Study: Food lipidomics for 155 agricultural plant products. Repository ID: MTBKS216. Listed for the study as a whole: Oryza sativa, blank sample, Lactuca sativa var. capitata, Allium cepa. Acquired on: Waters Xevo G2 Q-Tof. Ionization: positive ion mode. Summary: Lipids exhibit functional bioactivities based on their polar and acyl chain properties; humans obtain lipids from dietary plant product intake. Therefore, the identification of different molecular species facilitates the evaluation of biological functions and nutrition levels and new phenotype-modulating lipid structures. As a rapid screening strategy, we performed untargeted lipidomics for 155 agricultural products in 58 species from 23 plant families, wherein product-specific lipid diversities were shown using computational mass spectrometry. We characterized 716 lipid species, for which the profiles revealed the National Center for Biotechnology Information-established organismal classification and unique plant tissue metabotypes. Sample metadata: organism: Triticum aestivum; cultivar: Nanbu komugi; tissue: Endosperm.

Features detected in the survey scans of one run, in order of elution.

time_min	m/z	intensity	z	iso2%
13.70	155.070	6.9e2	-	-
13.71	185.118	1.1e3	-	-
13.71	276.183	7.0e2	-	-
13.71	243.119	7.2e2	-	-
13.71	199.097	6.9e2	-	-
13.71	274.170	6.4e2	-	-
13.71	181.123	6.2e2	-	-
13.71	171.148	1.2e3	-	-
13.71	239.129	8.6e2	-	-
13.71	215.133	6.4e2	-	-
13.71	193.123	5.9e2	-	-
13.72	293.144	5.9e2	-	-
13.72	127.078	7.5e2	-	-
13.72	243.124	7.3e2	-	-
13.72	187.100	5.9e2	-	-
13.73	229.145	1.4e3	-	-
13.73	167.107	1.1e3	-	-
13.73	228.135	8.5e2	-	-
13.73	228.193	1.3e3	-	-
13.73	123.081	1.2e3	-	-
13.73	141.092	8.9e2	-	-
13.73	246.175	7.5e2	-	-
13.73	237.147	7.2e2	-	-
13.74	185.084	5.8e2	-	-
13.74	119.090	7.0e2	-	-
13.74	105.954	6.9e2	-	-
13.74	188.959	1.3e3	-	-
13.74	251.184	1.1e3	-	-
13.74	269.139	8.6e2	-	-
13.74	318.191	6.2e2	-	-
13.74	256.149	6.2e2	-	-
13.75	311.179	7.7e2	-	-
13.75	225.149	7.2e2	-	-
13.75	227.199	6.1e2	-	-
13.75	195.120	6.0e2	-	-
13.75	213.150	9.5e2	-	-
13.75	195.103	7.7e2	-	-
13.75	113.059	7.1e2	-	-
13.75	195.133	6.6e2	-	-
13.76	171.098	9.4e2	-	-
